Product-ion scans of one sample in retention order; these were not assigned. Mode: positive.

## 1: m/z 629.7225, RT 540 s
+++, > 33 %: 629.7202. ++, 8–33 %: 605.3800 / 605.7123 / 627.3845. +, ≤ 8 %: 627.7194 / 606.0504 / 131.0684 / 626.5857 / 628.0579 / 117.0886 / 606.3871 / 626.4471 / 626.9088 / 627.5873.

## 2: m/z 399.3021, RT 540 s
+++, > 33 %: 399.3016. ++, 8–33 %: 311.2889.

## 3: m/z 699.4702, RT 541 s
+++, > 33 %: 699.4697. +, ≤ 8 %: 365.1315 / 447.2892 / 389.2469 / 505.3272 / 117.0899 / 175.1308 / 697.4501 / 563.3694 / 621.4057.

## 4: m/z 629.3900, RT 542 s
+++, > 33 %: 629.3888. ++, 8–33 %: 627.3975 / 627.4368 / 627.7201 / 605.7102. +, ≤ 8 %: 605.3810 / 627.5950 / 626.5929 / 131.0672 / 626.4024 / 606.0454 / 626.5139 / 606.3806 / 626.9210.

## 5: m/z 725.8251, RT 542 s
+++, > 33 %: 725.8258 / 722.7919. ++, 8–33 %: 723.1304 / 723.4688 / 722.4489 / 723.8016 / 722.1100. +, ≤ 8 %: 724.1404 / 723.3898 / 621.3207 / 467.3062 / 117.0892 / 698.4482 / 389.2468.

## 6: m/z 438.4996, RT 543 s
+++, > 33 %: 436.3890 / 438.4992. +, ≤ 8 %: 233.1903 / 436.2762 / 301.2154 / 149.0946 / 107.0834 / 214.2515 / 135.1171 / 137.1333 / 163.1464 / 287.2289 / 215.1747 / 193.1564.

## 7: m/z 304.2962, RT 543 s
+++, > 33 %: 304.2982. ++, 8–33 %: 80.0503.

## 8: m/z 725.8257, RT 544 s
+++, > 33 %: 725.8271 / 723.1323 / 722.7960. ++, 8–33 %: 723.4667 / 722.4496 / 365.1327 / 723.8026. +, ≤ 8 %: 722.1123 / 724.1393 / 723.3775 / 496.3267 / 467.3036 / 366.1367 / 409.2613.

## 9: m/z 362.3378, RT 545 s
+++, > 33 %: 362.3379. ++, 8–33 %: 90.9760 / 158.9639. +, ≤ 8 %: 112.0757 / 95.0842 / 154.1215 / 360.2488 / 243.0991.

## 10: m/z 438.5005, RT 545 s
+++, > 33 %: 438.4993 / 436.3892. +, ≤ 8 %: 121.1005 / 149.0912 / 283.2006 / 123.1150 / 135.1164 / 242.2808 / 287.2326 / 71.0886 / 161.1295 / 137.1280 / 163.1499.

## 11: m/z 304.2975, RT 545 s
+++, > 33 %: 304.2959. ++, 8–33 %: 80.0498.

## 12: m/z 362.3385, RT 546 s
+++, > 33 %: 362.3384. ++, 8–33 %: 105.0310 / 90.9757 / 163.0724. +, ≤ 8 %: 158.9630 / 95.0856 / 154.1200 / 300.8837 / 135.1143 / 126.0906 / 306.2740.

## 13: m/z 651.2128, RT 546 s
+++, > 33 %: 337.1013. ++, 8–33 %: 648.7366 / 338.1042 / 649.0735 / 649.4106. +, ≤ 8 %: 625.0719 / 648.4354 / 624.7303 / 339.1046 / 625.3991 / 648.9402 / 101.0595 / 131.0698.

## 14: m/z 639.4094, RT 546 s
+++, > 33 %: 639.4064. ++, 8–33 %: 637.4319 / 636.4133. +, ≤ 8 %: 636.9099 / 599.4265 / 325.1946 / 615.4017 / 338.1057 / 636.4929 / 337.1020 / 615.7261 / 157.1196 / 620.4064 / 616.7513.

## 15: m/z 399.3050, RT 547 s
+++, > 33 %: 399.3034. ++, 8–33 %: 311.2874. +, ≤ 8 %: 81.0706 / 397.2888 / 133.0959.

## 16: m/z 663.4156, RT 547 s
+++, > 33 %: 663.4159. ++, 8–33 %: 661.4165 / 599.4246 / 639.4066 / 661.7421 / 639.7480 / 640.0771. +, ≤ 8 %: 600.4301 / 131.0689 / 621.4048 / 640.4167 / 660.5103 / 660.4329 / 660.3932.

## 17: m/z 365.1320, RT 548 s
+++, > 33 %: 365.1333. ++, 8–33 %: 362.3383 / 90.9748 / 158.9616. +, ≤ 8 %: 363.3456 / 226.9499 / 243.0932 / 81.0685.

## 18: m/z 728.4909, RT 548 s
+++, > 33 %: 728.4921 / 725.8267 / 725.4908 / 726.1608. ++, 8–33 %: 726.4943 / 726.8298. +, ≤ 8 %: 724.9619 / 725.9629 / 365.1312 / 708.4548 / 725.3834 / 599.4244 / 725.1205 / 708.1196.

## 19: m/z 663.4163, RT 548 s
+++, > 33 %: 663.4143 / 661.4152. ++, 8–33 %: 639.4058 / 661.7431 / 599.4189 / 639.7404 / 131.0696 / 640.0756. +, ≤ 8 %: 640.4135 / 660.5659 / 600.4257 / 337.1041 / 660.4495 / 660.5098.

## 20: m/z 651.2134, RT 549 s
+++, > 33 %: 337.1012 / 649.0701 / 648.7380 / 649.4094. ++, 8–33 %: 338.1053. +, ≤ 8 %: 624.7272 / 625.0644 / 648.4423 / 648.9412 / 625.4005 / 339.1074 / 625.7340 / 632.3841 / 649.5195.

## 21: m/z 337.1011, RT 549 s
+++, > 33 %: 337.1017. ++, 8–33 %: 335.1812.

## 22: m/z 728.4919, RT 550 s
+++, > 33 %: 728.4922 / 725.8267 / 725.4905. ++, 8–33 %: 726.1612 / 726.4950. +, ≤ 8 %: 726.8301 / 724.9615 / 599.4235 / 117.0896 / 725.9620 / 708.1189 / 505.3335 / 725.3679 / 175.1301.

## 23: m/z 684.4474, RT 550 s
+++, > 33 %: 684.4477. +, ≤ 8 %: 680.9348 / 681.4387 / 661.9452 / 661.4486 / 664.0986 / 664.4358 / 365.1324 / 366.1356 / 664.7650 / 337.1006 / 682.4553 / 681.9395 / 367.1394.

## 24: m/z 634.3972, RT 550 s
+++, > 33 %: 634.3984. ++, 8–33 %: 610.0540 / 632.3970 / 610.3923 / 632.0580 / 610.7233 / 631.4138. +, ≤ 8 %: 131.0700 / 611.0574 / 226.9494 / 632.5035 / 632.7233 / 158.9608 / 603.3962.

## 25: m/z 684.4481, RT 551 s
+++, > 33 %: 684.4486. +, ≤ 8 %: 680.9380 / 681.4340 / 661.4484 / 664.4300 / 661.9481 / 664.0946 / 682.5044 / 681.5905 / 365.1317 / 681.9445 / 337.0977 / 682.4572 / 664.7665.

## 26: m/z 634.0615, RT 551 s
+++, > 33 %: 634.0620. ++, 8–33 %: 632.3977 / 610.3913 / 610.0538 / 632.0590 / 610.7234. +, ≤ 8 %: 226.9490 / 631.4238 / 611.0613 / 131.0709 / 117.0875 / 617.3944 / 617.6414 / 631.9163.

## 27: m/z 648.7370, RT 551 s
+++, > 33 %: 337.1011 / 648.7390. ++, 8–33 %: 338.1048. +, ≤ 8 %: 647.0686 / 646.7344 / 625.0644 / 624.7316 / 645.4382 / 646.4226 / 625.4001 / 625.7359 / 131.0697 / 339.1066 / 645.4946.

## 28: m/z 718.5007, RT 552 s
+++, > 33 %: 447.2882 / 389.2472 / 117.0895 / 505.3298 / 621.4121 / 679.4528 / 175.1314 / 563.3740 / 409.2650 / 380.2451 / 467.3063 / 684.4504 / 715.5090 / 496.3247.

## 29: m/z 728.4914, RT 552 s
+++, > 33 %: 728.4921. ++, 8–33 %: 725.8263 / 725.4914 / 726.1615 / 726.4954. +, ≤ 8 %: 726.8267 / 337.1008 / 117.0894 / 724.9602 / 389.2479 / 725.1149 / 447.2880 / 505.3316 / 702.7832.

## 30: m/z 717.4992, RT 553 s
+++, > 33 %: 447.2865 / 117.0897 / 505.3317 / 389.2470 / 175.1306 / 621.4118 / 438.2855 / 679.4577 / 496.3268 / 409.2651 / 563.3718 / 467.3027 / 525.3450 / 186.1211.

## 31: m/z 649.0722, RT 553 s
+++, > 33 %: 337.1014. ++, 8–33 %: 649.0735 / 338.1043. +, ≤ 8 %: 647.4084 / 646.4309 / 646.7430 / 647.0637 / 339.1110 / 645.4396 / 646.6548 / 645.9261 / 645.3889 / 625.4061 / 624.7319.

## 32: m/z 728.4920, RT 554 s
+++, > 33 %: 728.4914. ++, 8–33 %: 725.8260 / 725.4909 / 726.1602 / 726.4930. +, ≤ 8 %: 726.8232 / 337.1019 / 447.2871 / 725.1170 / 414.2960 / 505.3289 / 621.4144 / 389.2450 / 117.0887.

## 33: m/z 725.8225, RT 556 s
+++, > 33 %: 725.8237. ++, 8–33 %: 723.3839. +, ≤ 8 %: 337.0983 / 447.2846 / 438.2801 / 467.3023 / 723.4537 / 621.4072 / 722.7994 / 505.3255 / 667.3279 / 409.2575 / 679.4495 / 563.3669.

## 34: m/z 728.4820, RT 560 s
+++, > 33 %: 725.8190 / 725.4839 / 726.1528 / 726.4871. ++, 8–33 %: 728.4821 / 726.8221.

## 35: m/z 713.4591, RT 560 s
+++, > 33 %: 713.4600. +, ≤ 8 %: 710.4292 / 389.2432 / 438.2794 / 117.0884 / 496.3209 / 711.5142 / 447.2838 / 175.1287 / 409.2587 / 679.4521 / 563.3659 / 157.1190 / 467.3000.

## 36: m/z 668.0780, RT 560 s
+++, > 33 %: 668.0768. ++, 8–33 %: 644.0761 / 666.4070 / 666.0737 / 644.4039 / 644.7413 / 665.4438. +, ≤ 8 %: 645.0735 / 664.4478 / 632.4209 / 131.0681 / 665.9205 / 664.7570 / 601.4265.

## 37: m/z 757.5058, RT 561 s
+++, > 33 %: 757.5067. +, ≤ 8 %: 754.4872 / 447.2880 / 755.5072 / 389.2458 / 737.1332 / 117.0877 / 754.1276 / 737.4677 / 175.1286 / 713.1201 / 563.3648.

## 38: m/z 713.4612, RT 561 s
+++, > 33 %: 713.4615. +, ≤ 8 %: 117.0883 / 710.4458 / 447.2836 / 175.1303 / 563.3657 / 710.7721 / 690.4610 / 380.2387 / 389.2422 / 186.1213 / 711.5065 / 233.1693 / 690.9650.

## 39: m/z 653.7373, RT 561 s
+++, > 33 %: 337.0984 / 653.7405. ++, 8–33 %: 338.1028 / 629.7336 / 629.3956 / 651.4003. +, ≤ 8 %: 651.7385 / 630.0671 / 131.0677 / 652.0685 / 630.7291 / 650.4168 / 339.1050 / 630.3981.

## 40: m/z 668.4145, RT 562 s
+++, > 33 %: 668.4155. ++, 8–33 %: 666.4130 / 666.0731 / 666.7449 / 644.4099 / 644.0728 / 665.4673 / 131.0673. +, ≤ 8 %: 666.4988 / 644.7463 / 632.4183 / 632.9177 / 645.0718 / 601.4329.

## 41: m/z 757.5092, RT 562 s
+++, > 33 %: 757.5090. +, ≤ 8 %: 447.2839 / 175.1295 / 753.7930 / 754.1232 / 505.3252 / 117.0892 / 754.4659 / 563.3681 / 755.4887 / 755.5480 / 737.1312.

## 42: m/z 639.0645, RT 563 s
+++, > 33 %: 639.0656. ++, 8–33 %: 614.7231 / 615.0586 / 637.4175 / 615.3951 / 636.7233. +, ≤ 8 %: 615.7206 / 637.0619 / 390.8455 / 635.4254 / 636.4047 / 361.2270 / 637.5105 / 337.0976.

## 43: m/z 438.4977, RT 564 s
+++, > 33 %: 438.4984. ++, 8–33 %: 436.3871. +, ≤ 8 %: 242.2835 / 214.2499 / 436.2575 / 186.2188 / 85.0987.

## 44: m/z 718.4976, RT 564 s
+++, > 33 %: 716.7814. ++, 8–33 %: 467.3025 / 438.2817 / 693.1100 / 380.2410 / 496.3233 / 409.2613 / 692.7756 / 447.2825 / 714.9727 / 715.4705 / 698.1196 / 698.4550 / 693.4420.

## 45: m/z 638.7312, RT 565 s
+++, > 33 %: 638.7317. ++, 8–33 %: 615.3922 / 615.0577 / 636.7311 / 614.7286 / 637.0654. +, ≤ 8 %: 635.4359 / 635.4122 / 615.7264 / 325.1982 / 636.4111 / 361.2245 / 430.8416 / 337.0976.

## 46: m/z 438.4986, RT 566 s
+++, > 33 %: 438.4977. ++, 8–33 %: 436.3879. +, ≤ 8 %: 242.2787 / 186.2207 / 214.2538 / 436.4834 / 85.0998 / 240.9122.

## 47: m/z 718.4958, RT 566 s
+++, > 33 %: 716.7802. ++, 8–33 %: 467.3032 / 409.2622 / 693.1129 / 438.2834 / 692.7781 / 715.4456 / 525.3468 / 380.2412 / 693.4454 / 447.2857 / 496.3241 / 389.2445 / 351.2216.

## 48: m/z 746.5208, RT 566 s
+++, > 33 %: 725.8239 / 725.4913 / 726.1592. ++, 8–33 %: 726.4923 / 744.4658 / 447.2867 / 117.0893 / 744.7993 / 743.4881 / 744.1337 / 389.2433 / 505.3275 / 742.9846 / 563.3726.

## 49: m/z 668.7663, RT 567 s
+++, > 33 %: 668.7668. ++, 8–33 %: 666.4383. +, ≤ 8 %: 665.4860 / 665.4130 / 648.7437 / 665.7391 / 666.0735 / 666.5097 / 666.7440 / 644.7569 / 665.9277 / 293.2043 / 667.0759 / 649.0875.

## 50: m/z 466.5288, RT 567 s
+++, > 33 %: 466.5297. +, ≤ 8 %: 463.4023 / 464.5291 / 464.4073.

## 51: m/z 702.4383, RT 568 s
+++, > 33 %: 702.4403. ++, 8–33 %: 678.1013 / 678.4365 / 700.4355 / 700.7773 / 700.0981 / 678.7668 / 226.9489 / 365.1295 / 131.0679 / 699.4655. +, ≤ 8 %: 393.2959 / 679.1029 / 698.7903.

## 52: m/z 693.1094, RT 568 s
+++, > 33 %: 693.1114. ++, 8–33 %: 669.1043 / 691.4603. +, ≤ 8 %: 668.7624 / 690.4620 / 395.2545 / 690.4200 / 669.4319 / 689.4554 / 226.9485 / 321.2335 / 552.5317 / 670.7518 / 671.0920.

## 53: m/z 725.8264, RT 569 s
+++, > 33 %: 725.8258. +, ≤ 8 %: 722.4629 / 722.7948 / 724.1104 / 722.1269 / 723.1309 / 723.4628 / 467.3038 / 409.2620 / 438.2839 / 496.3266 / 380.2437 / 447.2895 / 525.3458.

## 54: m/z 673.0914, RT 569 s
+++, > 33 %: 673.0897. ++, 8–33 %: 649.0835 / 648.7454 / 669.4374 / 649.4174 / 669.7703 / 671.4311 / 337.1013 / 671.0882 / 671.4898 / 670.7527 / 670.1027. +, ≤ 8 %: 649.7528 / 131.0701.

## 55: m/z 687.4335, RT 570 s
+++, > 33 %: 687.4329. ++, 8–33 %: 663.7604 / 663.4241 / 685.7613 / 685.4319 / 684.4600 / 664.0953 / 684.1134 / 683.9603 / 683.7784. +, ≤ 8 %: 685.5066 / 664.4281 / 669.1102 / 131.0689.

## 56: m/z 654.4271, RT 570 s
+++, > 33 %: 337.1010 / 654.4298. ++, 8–33 %: 338.1037. +, ≤ 8 %: 634.0725 / 651.4102 / 651.0657 / 634.4097 / 339.1081 / 635.4038 / 651.5094 / 131.0670 / 634.7485 / 652.4529 / 652.3950.

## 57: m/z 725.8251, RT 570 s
+++, > 33 %: 725.8257. +, ≤ 8 %: 722.4594 / 722.7947 / 723.1310 / 467.3036 / 724.1103 / 722.1254 / 496.3234 / 723.4666 / 409.2626 / 438.2807 / 525.3461 / 467.8058 / 621.4106.

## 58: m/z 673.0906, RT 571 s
+++, > 33 %: 673.0894. ++, 8–33 %: 649.0826 / 648.7495 / 649.4164 / 670.7497 / 671.4274 / 671.0819 / 357.2746 / 669.4358. +, ≤ 8 %: 671.4719 / 649.7529 / 654.0934 / 131.0683 / 355.2602.

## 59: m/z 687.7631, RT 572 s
+++, > 33 %: 687.7643 / 685.4279. ++, 8–33 %: 663.4235 / 685.7639 / 663.7570 / 686.0960 / 684.4567 / 685.5095 / 664.4309 / 664.0919. +, ≤ 8 %: 684.9551 / 664.7662 / 131.0670 / 668.6783.

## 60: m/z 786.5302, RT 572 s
+++, > 33 %: 786.5309. +, ≤ 8 %: 761.8268 / 761.4882 / 783.5804 / 762.1633 / 117.0897 / 757.5117 / 784.5868 / 783.5266 / 784.2073 / 505.3275 / 563.3676 / 447.2903 / 175.1311.

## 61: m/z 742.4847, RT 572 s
+++, > 33 %: 742.4869. ++, 8–33 %: 717.7976. +, ≤ 8 %: 725.4881 / 717.4644 / 718.1346 / 718.4674 / 725.8242 / 739.5487 / 740.5608 / 726.1580 / 739.4667 / 739.1202 / 117.0918 / 719.4894.

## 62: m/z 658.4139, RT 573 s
+++, > 33 %: 658.4142. ++, 8–33 %: 634.4054 / 634.0704 / 634.7463 / 656.4103 / 655.4444 / 656.0729. +, ≤ 8 %: 131.0677 / 655.0831 / 656.7457 / 639.7490 / 655.9407 / 656.4833 / 639.4135.

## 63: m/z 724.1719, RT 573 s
+++, > 33 %: 722.1229 / 721.4631 / 722.4585 / 721.7867 / 702.7905 / 720.9771 / 703.1240 / 720.4704 / 438.2805 / 409.2627 / 447.2836 / 496.3243 / 679.4506 / 621.4095.

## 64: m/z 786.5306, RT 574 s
+++, > 33 %: 786.5312. +, ≤ 8 %: 717.4933 / 117.0905 / 175.1308 / 389.2460 / 563.3660 / 505.3242 / 679.4526 / 621.4098 / 447.2891 / 783.5760.

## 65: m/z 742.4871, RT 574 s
+++, > 33 %: 742.4861. ++, 8–33 %: 717.7989 / 717.4628 / 725.4912 / 718.1359 / 739.5510. +, ≤ 8 %: 740.5579 / 725.8293 / 719.4855 / 718.4672 / 726.1592 / 719.9917 / 117.0894 / 739.4418.

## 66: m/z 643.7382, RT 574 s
+++, > 33 %: 643.7382. ++, 8–33 %: 619.7340 / 619.4012 / 641.4659 / 640.4259 / 641.4209 / 620.0682. +, ≤ 8 %: 624.6491 / 624.3990 / 361.2287 / 624.8990 / 620.4010 / 131.0688 / 640.0875.

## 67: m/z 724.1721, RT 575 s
+++, > 33 %: 721.7892 / 721.4565 / 722.1228 / 722.4560 / 703.1241 / 702.7879. ++, 8–33 %: 438.2857 / 703.4611 / 447.2854 / 496.3251 / 467.3027 / 409.2632 / 621.4105 / 679.4517.

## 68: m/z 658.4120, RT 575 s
+++, > 33 %: 658.4135. ++, 8–33 %: 634.0720 / 656.4091 / 634.4048 / 655.4863 / 656.0733 / 656.7471 / 655.4376 / 634.7436. +, ≤ 8 %: 655.0884 / 635.0745 / 656.4930 / 655.9435 / 157.1185.

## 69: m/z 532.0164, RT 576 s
+++, > 33 %: 532.0175. +, ≤ 8 %: 261.1459 / 530.3608 / 275.1565 / 529.3660 / 529.5294 / 529.3273 / 240.9144 / 158.9591 / 313.1911.

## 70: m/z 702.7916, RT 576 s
+++, > 33 %: 702.7887. ++, 8–33 %: 365.1322 / 226.9481 / 699.4632. +, ≤ 8 %: 700.7779 / 700.1060 / 700.4413 / 699.7601 / 701.0709 / 393.2935 / 117.0884 / 682.7708 / 683.4376 / 131.0695.

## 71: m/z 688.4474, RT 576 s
+++, > 33 %: 688.4498. ++, 8–33 %: 685.4240. +, ≤ 8 %: 686.7384 / 685.7585 / 686.4165 / 686.7844 / 686.5448 / 355.2594 / 623.3914 / 668.4374 / 357.2747 / 684.9554 / 686.0865 / 337.1002.

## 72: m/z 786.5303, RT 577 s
+++, > 33 %: 786.5306. +, ≤ 8 %: 505.3272 / 563.3654 / 447.2856 / 389.2461 / 117.0897.

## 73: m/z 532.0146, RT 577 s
+++, > 33 %: 532.0152. +, ≤ 8 %: 275.1602 / 529.3647 / 158.9617 / 261.1411 / 530.4084 / 529.3081 / 529.5320 / 530.4974 / 276.1567 / 226.9497 / 389.2470 / 530.3593.

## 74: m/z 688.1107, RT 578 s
+++, > 33 %: 688.1135. ++, 8–33 %: 685.0865. +, ≤ 8 %: 685.4220 / 685.7540 / 668.4311 / 668.0955 / 686.4408 / 684.7468 / 685.5137 / 672.1736 / 117.0884 / 684.9626 / 668.7686 / 686.5052.

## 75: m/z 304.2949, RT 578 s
+++, > 33 %: 304.2959. ++, 8–33 %: 80.0476.

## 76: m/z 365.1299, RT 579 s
+++, > 33 %: 365.1292. ++, 8–33 %: 90.9751 / 158.9603. +, ≤ 8 %: 226.9480 / 243.0969 / 363.2068 / 163.0719.

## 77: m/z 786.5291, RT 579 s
+++, > 33 %: 786.5287. +, ≤ 8 %: 447.2859 / 563.3681 / 505.3245 / 117.0891 / 766.4977 / 621.4091.

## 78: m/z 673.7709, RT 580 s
+++, > 33 %: 673.7723. ++, 8–33 %: 365.1303 / 672.1778 / 337.0983 / 671.4296 / 670.4116. +, ≤ 8 %: 653.7549 / 671.9215 / 357.2729 / 653.4227 / 355.2561 / 649.4152 / 670.7505 / 671.7169.

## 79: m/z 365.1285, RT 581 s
+++, > 33 %: 365.1277. ++, 8–33 %: 90.9751 / 158.9601 / 226.9462. +, ≤ 8 %: 363.3727 / 362.3366 / 184.8850.

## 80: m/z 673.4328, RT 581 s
+++, > 33 %: 673.4357 / 357.2723. ++, 8–33 %: 670.4105 / 671.9206 / 653.4142 / 670.0706 / 671.4847 / 653.7516 / 671.4268 / 670.7449. +, ≤ 8 %: 358.2776 / 365.1259 / 671.0897 / 131.0669.

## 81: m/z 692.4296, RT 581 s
+++, > 33 %: 692.4314 / 690.4559. ++, 8–33 %: 668.4263 / 668.0920 / 688.7807 / 689.1088 / 668.7612 / 689.4523 / 673.4332 / 690.7590 / 690.0936 / 673.7717. +, ≤ 8 %: 323.2468 / 669.0916.

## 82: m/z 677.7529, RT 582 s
+++, > 33 %: 365.1270 / 677.7517 / 357.2696 / 337.0967 / 674.4384. ++, 8–33 %: 674.1017 / 653.7507 / 366.1295 / 358.2725 / 674.7673 / 653.4125 / 654.0856 / 659.0913 / 675.5041.

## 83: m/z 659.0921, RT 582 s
+++, > 33 %: 659.0909. ++, 8–33 %: 657.4196 / 655.7299 / 357.2705 / 638.7371. +, ≤ 8 %: 656.4260 / 639.4097 / 639.0796 / 401.2153 / 656.0649 / 655.4524 / 657.1599 / 639.1534 / 655.4006.

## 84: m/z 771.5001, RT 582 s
+++, > 33 %: 771.5004. +, ≤ 8 %: 751.8154 / 725.8146 / 751.4800 / 725.4776 / 752.1483 / 769.1647 / 226.9464 / 726.1465 / 769.5021 / 752.4772 / 768.8342 / 767.8265 / 768.4838.

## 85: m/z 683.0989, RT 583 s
+++, > 33 %: 683.0984. ++, 8–33 %: 366.1299 / 365.1274 / 659.0917 / 337.0940 / 658.7552 / 659.4308. +, ≤ 8 %: 338.1021 / 681.4527 / 680.5840 / 680.4561 / 679.4403 / 659.7603 / 661.0756.

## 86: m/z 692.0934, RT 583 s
+++, > 33 %: 690.4536 / 692.0925. ++, 8–33 %: 668.0882 / 668.4191 / 688.7732 / 688.4446 / 668.7567 / 690.0894 / 689.1133 / 689.4404. +, ≤ 8 %: 321.2300 / 669.0966 / 673.7687 / 673.4246.

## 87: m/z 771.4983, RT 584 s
+++, > 33 %: 771.4998. ++, 8–33 %: 751.8148. +, ≤ 8 %: 751.4773 / 752.1488 / 725.8176 / 725.4777 / 226.9460 / 768.8247 / 726.1506 / 769.1685 / 769.5007 / 768.1434 / 768.4761 / 748.4980.

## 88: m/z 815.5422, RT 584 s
+++, > 33 %: 815.5435. +, ≤ 8 %: 786.5204 / 812.4958 / 812.8279 / 812.1683 / 787.0286 / 790.4869 / 790.8320 / 117.0877 / 795.5171 / 813.5119 / 447.2826 / 766.4839 / 813.1728.

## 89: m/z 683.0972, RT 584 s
+++, > 33 %: 683.0981 / 365.1273. ++, 8–33 %: 366.1299 / 659.0906 / 337.0963 / 658.7592 / 338.0993 / 680.5848 / 681.5151 / 681.4395 / 679.4365. +, ≤ 8 %: 659.4266 / 680.4522 / 660.7415.

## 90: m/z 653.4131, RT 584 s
+++, > 33 %: 337.0960 / 653.4128. ++, 8–33 %: 338.1009 / 650.4086. +, ≤ 8 %: 650.1600 / 649.9016 / 650.6595 / 651.4995 / 629.7454 / 629.4131 / 650.9100 / 630.0760 / 650.0887 / 339.0992.

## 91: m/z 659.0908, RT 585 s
+++, > 33 %: 659.0900. ++, 8–33 %: 639.4031 / 638.7344 / 657.4183 / 656.0644 / 655.7307 / 639.0765. +, ≤ 8 %: 639.7395 / 639.1381 / 655.3964 / 639.9068 / 617.4030 / 656.4133 / 656.7490.

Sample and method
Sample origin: Homo sapiens
Mass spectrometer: impact
Method: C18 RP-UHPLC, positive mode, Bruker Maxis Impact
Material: Urine
Dataset: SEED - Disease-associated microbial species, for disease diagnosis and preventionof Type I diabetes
